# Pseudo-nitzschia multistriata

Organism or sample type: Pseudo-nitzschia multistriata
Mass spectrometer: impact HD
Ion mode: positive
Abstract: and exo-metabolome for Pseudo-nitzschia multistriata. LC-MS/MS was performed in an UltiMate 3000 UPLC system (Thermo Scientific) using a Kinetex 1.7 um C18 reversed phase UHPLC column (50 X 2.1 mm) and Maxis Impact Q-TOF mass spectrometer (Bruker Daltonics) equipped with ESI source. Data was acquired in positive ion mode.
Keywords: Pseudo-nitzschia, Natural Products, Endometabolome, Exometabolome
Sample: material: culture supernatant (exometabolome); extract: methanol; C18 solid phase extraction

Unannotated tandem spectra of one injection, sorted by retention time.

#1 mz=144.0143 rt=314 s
70.9462 5
97.9636 5
98.9837 8
103.9157 5
111.9827 38
112.9900 97
121.9285 100
123.9280 8
126.0010 21
131.9270 10
144.0142 31

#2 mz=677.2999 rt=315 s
123.0424 6
137.0219 4
309.1631 4
409.1662 18
410.1661 4
495.2595 12
496.2615 5
551.3290 16
607.3894 8
608.3918 5
621.2382 10
663.4507 5
675.4498 3
677.2988 100

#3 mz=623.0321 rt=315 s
291.9216 5
331.9398 9
351.9460 6
393.9610 18
413.9665 9
415.9658 14
455.9813 20
475.9887 20
477.9839 34
478.9850 5
540.0032 96
541.0057 12
558.0140 30
623.0314 100

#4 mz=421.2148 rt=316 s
71.0365 7
81.0247 23
85.0568 8
95.0441 8
109.0253 35
127.0391 39
151.1155 5
155.0387 64
209.0534 5
341.2536 100
342.2565 25
419.1974 7
419.2595 9
421.2098 22

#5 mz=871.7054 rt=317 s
115.0380 6
117.0542 4
211.0704 5
223.1182 5
251.0983 5
307.1301 5
423.2256 4
439.2274 5
443.1917 5
447.3384 100
448.3397 37
487.2085 4
517.2658 5
869.4797 7

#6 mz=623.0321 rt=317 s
289.9291 6
331.9380 11
351.9446 7
393.9637 15
413.9679 15
415.9653 11
455.9792 19
475.9875 22
477.9838 37
540.0026 93
541.0061 14
558.0145 32
621.4229 6
623.0317 100

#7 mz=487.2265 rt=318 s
123.0042 3
123.0820 3
124.0482 3
142.9040 8
181.0570 2
209.0570 3
239.0658 2
361.2174 3
367.2767 7
407.2688 3
447.3372 13
448.3364 5
485.2406 2
487.2258 100

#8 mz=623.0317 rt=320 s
289.9261 5
291.9232 5
331.9386 10
393.9624 10
413.9680 10
415.9626 10
455.9810 13
475.9863 19
477.9842 30
540.0034 77
541.0062 13
558.0132 31
621.4113 6
623.0320 100

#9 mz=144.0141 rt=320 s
70.9469 6
98.9857 7
103.9127 8
111.9826 38
112.9903 100
113.9938 15
114.9895 5
121.9287 86
123.9267 6
126.0019 25
127.0010 6
131.9276 11
144.0136 39

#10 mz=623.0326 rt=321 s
287.9283 6
331.9395 7
352.9344 5
393.9599 12
413.9687 10
415.9644 14
455.9814 18
475.9904 21
477.9834 33
540.0029 97
541.0050 10
558.0164 27
621.4189 7
623.0319 100

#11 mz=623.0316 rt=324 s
331.9390 9
393.9620 21
413.9673 14
415.9635 11
455.9802 17
475.9877 25
477.9843 34
540.0030 98
541.0065 12
558.0120 34
620.3151 10
621.3197 11
621.4168 8
623.0333 100

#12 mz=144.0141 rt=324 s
103.9173 4
111.9825 37
112.9906 100
113.9954 8
114.9881 4
121.9287 71
123.9279 18
126.0002 23
144.0146 21

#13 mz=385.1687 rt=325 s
86.0533 5
97.0584 4
98.9434 7
123.0056 10
123.0442 7
137.0236 6
141.0588 4
144.0162 4
180.0420 4
181.0552 7
193.0609 7
197.0495 6
255.0990 5
385.1669 100

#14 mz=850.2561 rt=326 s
223.0401 21
284.9922 19
299.0459 40
300.0466 10
355.0580 100
356.0586 34
357.0561 17
359.0164 37
360.0171 11
371.0899 33
372.0908 12
429.0807 22
430.0816 11
445.1132 11

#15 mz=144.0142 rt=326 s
70.9467 4
111.9810 25
112.9904 100
113.9956 11
114.9833 6
121.9292 71
123.9281 7
126.0007 20
131.9243 11
133.9265 4
144.0135 25

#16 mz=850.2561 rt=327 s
223.0403 21
284.9926 21
299.0456 41
300.0460 11
355.0577 100
356.0583 33
357.0561 19
359.0164 42
360.0175 13
371.0900 30
372.0910 11
429.0809 22
430.0815 9
445.1135 10

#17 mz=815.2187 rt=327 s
167.0254 36
225.0200 21
239.0727 56
240.0746 14
284.9923 29
299.0450 82
300.0471 22
344.9643 13
355.0579 100
356.0582 34
357.0559 19
359.0168 34
415.0277 15
418.9861 13

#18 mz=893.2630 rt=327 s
167.0253 16
223.0407 14
239.0733 17
284.9922 15
299.0458 41
300.0462 12
355.0577 100
356.0586 32
357.0555 20
359.0166 37
360.0167 12
371.0895 23
373.0724 11
429.0813 25

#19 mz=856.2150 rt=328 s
223.0400 21
299.0468 33
300.0477 23
301.0437 31
355.0578 68
356.0584 62
357.0560 80
358.0573 37
359.0173 31
360.0170 24
361.0153 34
373.0868 25
665.3688 56
856.2130 100

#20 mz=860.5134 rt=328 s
217.0485 1
243.1179 1
445.2157 4
460.2027 1
471.2833 2
648.3677 5
649.3724 2
650.3434 5
665.3697 38
666.3747 16
667.3774 4
857.2136 5
858.2116 4
860.5125 100

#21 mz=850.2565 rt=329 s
167.0250 11
223.0411 20
225.0214 12
284.9923 20
299.0456 42
300.0463 12
355.0577 100
356.0586 33
357.0557 20
359.0174 43
360.0172 16
371.0901 34
429.0804 22
430.0837 11

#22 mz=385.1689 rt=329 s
98.9420 8
123.0057 6
123.0434 5
135.0449 4
167.0797 4
169.0611 4
183.0339 6
186.0849 4
223.0710 6
255.1000 7
371.3100 4
382.3943 16
383.1613 5
385.1692 100

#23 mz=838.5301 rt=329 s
95.0395 4
109.0619 18
111.0395 8
125.0594 11
139.0402 25
149.1003 27
151.1159 26
152.1192 5
153.0568 7
167.1138 19
173.0501 5
195.1116 100
196.1155 15
385.1664 5

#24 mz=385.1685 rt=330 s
98.9427 5
119.0464 4
121.0249 9
123.0059 6
123.0432 4
174.9889 4
181.0570 6
197.0532 8
200.2123 6
237.0864 6
370.3044 4
382.3961 42
383.3990 27
385.1696 100

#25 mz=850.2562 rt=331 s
186.0831 16
186.1227 15
223.0419 25
284.9941 22
299.0468 44
355.0576 100
356.0606 33
357.0596 21
359.0164 40
360.0177 14
371.0887 27
372.0893 12
429.0852 19
445.1101 15

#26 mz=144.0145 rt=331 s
70.9455 6
80.8979 4
98.9845 6
111.9823 44
112.9904 88
113.9978 10
114.9871 8
121.9284 100
122.9324 4
123.9268 17
126.0005 36
127.9972 6
131.9274 16
144.0143 30

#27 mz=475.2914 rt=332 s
123.0070 5
195.0701 6
251.0270 100
252.0271 6
279.1330 6
307.0959 75
308.1028 7
309.1143 5
363.1614 50
364.1646 6
419.2292 8
455.2941 5
473.3334 25
473.3830 7

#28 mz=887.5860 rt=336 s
471.2820 8
472.2839 4
635.3722 48
636.3750 18
637.3800 5
666.4283 34
667.4306 14
775.4581 22
776.4581 5
830.5132 100
831.5188 60
832.5196 23
833.5234 7
887.5891 54

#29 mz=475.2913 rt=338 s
123.0440 2
174.9862 3
251.0258 90
252.0301 13
253.0289 2
307.0946 100
308.0973 16
309.0981 2
363.1606 67
364.1648 11
365.1668 3
381.1734 3
419.2247 5
473.3426 5

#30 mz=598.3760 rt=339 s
122.0588 23
124.0498 100
125.0534 10
137.0219 2
323.1302 2
363.1608 5
364.1642 2
595.3421 2
595.3861 3

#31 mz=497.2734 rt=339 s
123.0066 4
123.0409 3
195.0730 3
205.0601 3
221.0885 4
237.0877 5
309.1518 3
365.1699 3
441.2119 32
442.2144 10
494.3174 3
494.5670 3
495.2428 5
497.2757 100

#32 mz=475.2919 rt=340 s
251.0264 100
252.0297 14
253.0342 2
269.0418 2
307.0934 98
308.0968 16
363.1610 62
364.1656 16
419.2280 4
473.3293 3

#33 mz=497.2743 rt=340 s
123.0026 3
137.0225 3
144.0137 2
165.0570 2
169.0194 2
193.0602 2
195.0725 5
209.0579 3
308.1010 3
441.2100 34
442.2125 6
494.3163 3
495.2481 2
497.2747 100

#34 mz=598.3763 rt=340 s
122.0583 22
123.0047 3
123.0599 2
124.0499 100
125.0532 7
137.0215 2
307.0955 3
341.2539 2
363.1582 6
419.2248 3
595.3446 3

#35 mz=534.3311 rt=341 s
251.0263 25
252.0320 5
307.0942 55
308.0986 11
363.1604 100
364.1649 22
419.2268 19
420.2300 5
441.2132 2
475.2937 4
497.2753 11

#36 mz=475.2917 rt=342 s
147.0844 2
197.0550 2
251.0262 100
252.0293 13
269.0409 3
307.0939 93
308.0960 19
309.0983 2
325.1067 2
363.1608 60
364.1650 14
419.2289 4
473.3351 4

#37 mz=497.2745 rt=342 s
123.0037 5
179.0774 6
193.0572 5
195.0714 5
211.0662 5
235.1086 4
237.0894 4
251.1094 5
267.1030 4
441.2084 26
442.2094 9
494.5641 4
495.2465 5
497.2753 100

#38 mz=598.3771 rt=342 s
122.0595 20
123.0045 2
124.0500 100
125.0520 9
195.0732 3
209.0538 3
237.0891 2
251.0250 2
295.1336 3
363.1624 6
427.2069 2
595.3839 3
596.3839 2

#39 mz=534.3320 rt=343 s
251.0263 20
252.0300 5
282.2635 5
307.0933 65
308.0977 10
325.1059 3
363.1606 100
364.1644 18
419.2259 18
420.2344 6
441.2112 3
475.2922 8
493.2661 3
497.2755 15

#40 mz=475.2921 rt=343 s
123.0051 5
137.0225 4
147.0848 3
197.0526 4
251.0269 100
252.0315 13
307.0937 84
308.0980 16
309.1014 3
363.1616 67
364.1607 15
365.1679 3
473.2814 4
473.3413 10

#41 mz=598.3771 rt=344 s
122.0591 19
123.0046 4
124.0495 100
125.0522 8
139.0372 3
177.0629 4
221.0927 4
223.0708 3
237.0895 5
323.1319 3
363.1576 4
427.2058 6
595.3651 5
596.3451 4

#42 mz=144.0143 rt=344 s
70.9467 11
98.9047 5
103.9152 4
111.9835 33
112.9903 100
113.9948 5
114.9875 6
121.9285 88
122.9335 5
125.9995 16
131.9241 8
144.0146 44

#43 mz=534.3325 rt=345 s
251.0260 24
307.0934 60
308.0946 11
363.1608 100
364.1633 33
365.1648 7
419.2270 21
420.2281 7
441.2090 4
475.2923 7
478.3267 6
493.2731 5
497.2770 14
531.3721 8

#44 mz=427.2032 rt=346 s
124.0494 5
142.9037 21
153.0191 3
160.9165 3
165.0202 4
179.0738 4
197.0549 3
237.0881 6
295.1392 4
347.2421 4
351.1642 4
385.1651 6
425.2081 4
427.2025 100

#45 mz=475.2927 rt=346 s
123.0040 7
137.0629 5
209.0520 8
251.0259 99
252.0314 16
269.0384 6
307.0941 100
308.0980 20
325.2550 6
363.1605 79
364.1686 17
419.2259 12
449.2418 6
473.3409 14

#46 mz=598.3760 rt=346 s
122.0586 29
124.0500 100
195.0685 6
209.0544 6
211.0671 6
235.1122 6
237.0863 7
295.1334 9
363.1626 8
427.2049 9
595.3349 8
595.3652 8
596.3922 6
598.3703 14

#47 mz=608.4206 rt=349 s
197.0536 2
209.0544 3
235.1039 2
251.0700 2
255.1006 1
295.1351 2
297.1144 2
323.1323 2
329.1461 1
581.3287 3
605.3295 2
605.4230 2
606.4175 2
608.4211 100

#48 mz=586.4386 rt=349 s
209.0574 3
295.1353 3
306.1076 6
329.1467 3
362.1738 10
363.1725 4
418.2420 39
419.2441 10
474.3066 100
475.3110 36
476.3148 5
530.3722 37
531.3757 13
586.4365 10

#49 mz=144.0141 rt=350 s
80.8946 5
111.9831 43
112.9911 100
113.9909 7
114.9866 6
121.9293 59
122.9328 4
123.9265 15
125.9984 5
131.9277 9
144.0145 16

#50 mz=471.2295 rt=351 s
124.9857 2
137.0219 2
142.9053 15
175.0813 2
193.0582 2
209.0564 3
211.0692 3
251.0264 8
307.0951 16
363.1635 3
391.2707 6
469.2366 4
469.3082 10
471.2310 100

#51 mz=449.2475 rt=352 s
123.0403 4
124.0482 5
141.0179 3
166.0730 3
193.0586 3
203.0766 3
219.1134 3
333.1877 3
369.2856 100
370.2895 25
371.2911 3
447.2845 9
447.3396 4
449.2439 11

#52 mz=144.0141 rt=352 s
70.9471 7
80.0018 7
85.9731 5
98.9844 12
111.9825 29
112.9902 100
113.9932 5
114.9870 6
121.9293 66
123.9279 12
126.0008 23
144.0141 27

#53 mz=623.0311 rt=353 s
123.0043 7
331.9395 12
351.9457 10
393.9586 15
413.9673 10
415.9665 9
455.9821 19
475.9889 16
477.9829 37
540.0026 92
541.0029 13
558.0140 34
621.4191 14
623.0314 100

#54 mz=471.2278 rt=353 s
123.0043 11
123.0419 4
142.9040 13
209.0549 11
223.0727 5
251.0259 15
307.0963 15
311.1326 4
363.1606 7
385.1640 4
391.2784 4
469.3088 29
469.3749 4
471.2301 100

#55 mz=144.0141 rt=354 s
97.9633 4
103.9132 5
111.9826 44
112.9902 100
113.9963 11
121.9286 82
123.9266 7
125.9995 19
127.0054 4
144.0165 12

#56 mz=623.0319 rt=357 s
331.9385 8
353.9420 8
393.9597 19
413.9697 12
415.9642 11
455.9815 19
457.9754 7
475.9893 16
477.9840 27
540.0020 95
541.0054 15
558.0132 27
621.4253 8
623.0328 100

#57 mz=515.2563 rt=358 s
123.0031 16
137.0243 8
177.0577 6
179.0374 6
181.0566 7
193.0579 8
209.0543 12
237.0852 10
251.1069 11
253.1234 7
255.1004 9
295.1324 8
363.1631 12
515.2615 100

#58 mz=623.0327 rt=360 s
331.9406 13
393.9620 15
413.9685 11
415.9624 6
455.9813 13
475.9903 17
477.9844 35
478.9789 7
540.0031 83
541.0070 15
545.4002 27
558.0155 29
621.4198 12
623.0308 100

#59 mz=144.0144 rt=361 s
103.9162 6
111.9825 13
112.9911 100
113.9900 5
121.9284 85
122.9303 7
123.9263 8
125.9994 26
127.0053 5
144.0154 17

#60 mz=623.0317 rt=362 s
331.9415 11
351.9451 12
393.9605 24
413.9677 9
455.9825 21
457.9743 9
475.9857 22
477.9852 31
540.0015 78
545.4018 25
546.4030 10
558.0144 40
621.4155 14
623.0331 100

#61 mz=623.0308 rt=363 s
125.9550 9
331.9388 10
393.9610 22
413.9710 9
415.9620 15
455.9842 21
475.9870 18
477.9843 46
540.0029 98
541.0030 9
545.3991 20
558.0139 36
621.4163 16
623.0305 100

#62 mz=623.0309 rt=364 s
331.9415 10
351.9461 11
393.9592 17
413.9712 14
415.9666 15
455.9832 20
475.9900 21
477.9818 32
540.0013 100
541.0032 10
545.4001 11
558.0144 30
621.4137 10
623.0315 87

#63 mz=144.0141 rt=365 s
80.0044 8
98.0526 7
103.9131 5
111.9824 26
112.9905 100
113.9979 7
114.9861 5
121.9282 69
123.9301 7
125.9997 25
131.9252 10
144.0148 26

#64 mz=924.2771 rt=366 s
223.0409 18
284.9931 18
299.0452 39
355.0578 100
356.0589 33
357.0572 19
359.0165 40
360.0168 13
371.0907 43
372.0909 14
373.0756 12
429.0811 31
430.0820 14
445.1126 13

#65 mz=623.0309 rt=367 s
237.0838 7
289.9303 8
331.9399 11
393.9602 17
413.9698 12
415.9633 13
455.9782 15
475.9915 13
477.9840 38
540.0023 84
541.0040 14
558.0137 29
621.4119 9
623.0328 100

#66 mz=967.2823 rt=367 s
167.0255 18
223.0399 15
239.0735 18
284.9936 16
299.0454 32
355.0583 100
356.0593 31
357.0566 18
359.0167 54
360.0171 18
371.0902 36
429.0811 50
430.0823 18
431.0817 13

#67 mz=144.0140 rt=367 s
85.9718 6
98.9864 6
111.9815 32
112.9903 85
121.9289 100
123.9278 17
125.9990 7
131.9207 5
133.9250 6
144.0146 30

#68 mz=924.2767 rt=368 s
223.0405 19
284.9921 16
299.0455 37
300.0462 11
355.0579 100
356.0586 32
357.0562 18
359.0168 44
360.0166 13
371.0902 38
372.0912 12
429.0811 31
430.0817 13
445.1129 11

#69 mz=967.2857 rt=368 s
239.0740 19
284.9930 17
299.0453 41
355.0576 100
356.0591 37
357.0572 15
359.0175 46
360.0172 17
371.0909 34
373.0743 15
429.0806 50
430.0819 25
431.0777 14
445.1107 14

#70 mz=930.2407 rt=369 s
299.0480 36
300.0478 33
301.0438 39
355.0576 100
356.0566 92
357.0559 99
358.0570 41
359.0182 36
360.0173 31
361.0125 36
371.0912 35
373.0888 34
431.0800 31
930.2324 42

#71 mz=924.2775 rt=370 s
223.0395 15
284.9894 12
299.0459 40
303.0027 10
355.0572 100
356.0584 42
357.0563 18
359.0179 46
360.0218 14
371.0887 28
372.0908 12
429.0793 29
430.0816 10
445.1119 15

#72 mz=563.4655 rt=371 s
111.0053 3
123.0049 2
153.0229 9
181.0209 5
181.0916 3
191.0797 5
209.0922 100
210.0957 12
219.0792 5
237.0907 56
238.0930 9
293.1591 5
310.2946 3
561.3936 6

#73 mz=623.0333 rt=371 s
123.0033 7
237.0871 6
331.9405 8
393.9592 18
413.9672 11
415.9572 9
455.9800 13
475.9883 23
477.9865 33
540.0034 100
541.0019 8
558.0156 33
621.4153 6
623.0316 82

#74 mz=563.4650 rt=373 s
123.0045 13
153.0228 19
191.0808 8
197.0520 6
209.0928 100
210.0955 21
237.0899 48
238.0956 10
282.2616 8
310.2928 9
537.3000 8
561.3580 7
561.3998 17
561.4457 6

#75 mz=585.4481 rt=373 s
137.0237 10
193.0959 10
195.0722 17
237.0900 15
251.0697 12
277.1180 9
295.1317 13
296.1414 10
311.1296 11
329.1436 11
529.3773 11
558.0100 10
583.3104 14
585.4441 100

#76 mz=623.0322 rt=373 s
287.9286 8
351.9488 9
353.9433 8
393.9595 16
413.9673 10
415.9634 17
455.9799 16
475.9872 21
477.9848 39
540.0050 100
541.0090 10
558.0156 30
621.4193 9
623.0306 94

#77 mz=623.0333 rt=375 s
289.9209 6
333.9337 6
393.9639 16
413.9671 12
415.9657 11
455.9824 13
475.9828 16
477.9854 23
478.9860 6
540.0031 65
541.0030 10
558.0117 26
621.4130 12
623.0295 100

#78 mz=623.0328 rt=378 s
289.9231 9
331.9413 9
393.9624 20
413.9737 11
415.9661 9
455.9794 14
457.9795 6
475.9875 16
477.9854 28
540.0029 95
541.0087 11
558.0137 26
621.4194 15
623.0319 100

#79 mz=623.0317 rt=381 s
123.0038 9
287.9315 7
331.9387 11
393.9595 18
413.9696 18
415.9636 11
455.9821 15
475.9876 19
477.9826 31
540.0035 85
541.0066 10
558.0140 27
621.4205 14
623.0311 100

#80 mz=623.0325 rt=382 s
123.0043 9
331.9427 9
351.9477 15
393.9624 17
413.9662 13
415.9662 13
455.9780 17
475.9869 24
477.9830 37
540.0026 84
541.0029 10
558.0143 33
621.4173 10
623.0306 100

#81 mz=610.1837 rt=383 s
167.0253 31
239.0737 58
240.0741 14
284.9924 49
285.9935 13
299.0454 56
300.0471 15
301.0422 13
303.0057 13
344.9640 14
355.0583 100
356.0587 34
357.0559 21
418.9877 26

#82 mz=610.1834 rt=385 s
72.9995 15
91.0143 16
149.0121 15
167.0251 48
239.0736 84
240.0746 14
284.9920 64
299.0457 72
300.0490 15
303.0040 17
355.0585 100
356.0591 44
357.0551 18
418.9859 22

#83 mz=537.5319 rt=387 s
123.0050 3
251.0262 4
281.2783 19
282.2613 100
283.2652 20
293.1230 3
299.2902 15
300.2903 3
307.0923 4
307.1386 3
363.1583 8
364.1543 2
497.2768 6
537.5322 3

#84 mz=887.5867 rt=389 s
195.1116 3
619.3730 3
635.3710 33
636.3733 15
637.3729 3
666.4248 3
692.4418 4
775.4591 8
776.4586 5
830.5147 86
831.5182 48
832.5211 16
833.5264 3
887.5869 100

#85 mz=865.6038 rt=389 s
109.0615 15
111.0414 4
125.0586 5
139.0409 17
149.0997 17
151.1158 22
152.1208 3
153.0589 3
167.1133 16
195.1119 100
196.1159 13
399.2826 7
400.2841 2
409.2299 3

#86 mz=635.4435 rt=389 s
228.0897 2
243.1147 9
244.1190 2
261.1225 1
578.3738 2
579.3790 1
605.3940 2
606.3951 1
620.4198 9
621.4231 4
622.4288 1
633.3384 1
633.4590 1
635.4437 100

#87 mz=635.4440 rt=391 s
228.0886 3
243.1142 11
244.1172 2
261.1266 1
563.3450 1
578.3715 3
579.3759 2
580.3815 1
605.3950 2
606.4033 1
620.4197 10
621.4211 4
622.4296 1
635.4435 100

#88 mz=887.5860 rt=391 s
195.1097 3
278.1746 3
635.3690 33
636.3734 15
637.3806 4
666.4285 5
667.4293 3
692.4441 4
775.4594 8
776.4606 3
830.5138 95
831.5179 53
832.5215 16
887.5853 100

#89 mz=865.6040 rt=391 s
95.0421 3
109.0616 13
125.0585 7
139.0406 19
149.0998 19
151.1156 26
152.1206 3
153.0585 4
167.1130 17
195.1116 100
196.1152 13
251.1045 4
399.2819 8
409.2272 3

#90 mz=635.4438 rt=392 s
228.0887 3
243.1148 12
244.1181 3
563.3430 1
578.3699 3
579.3777 2
605.3947 4
606.3951 1
620.4194 11
621.4260 5
622.4258 1
633.3405 1
633.4606 1
635.4435 100

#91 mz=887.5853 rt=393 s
235.1111 5
278.1717 5
471.2704 4
619.3856 4
635.3683 47
636.3680 16
637.3753 5
667.4225 4
775.4592 12
830.5156 100
831.5147 50
832.5176 19
833.5194 5
887.5878 96
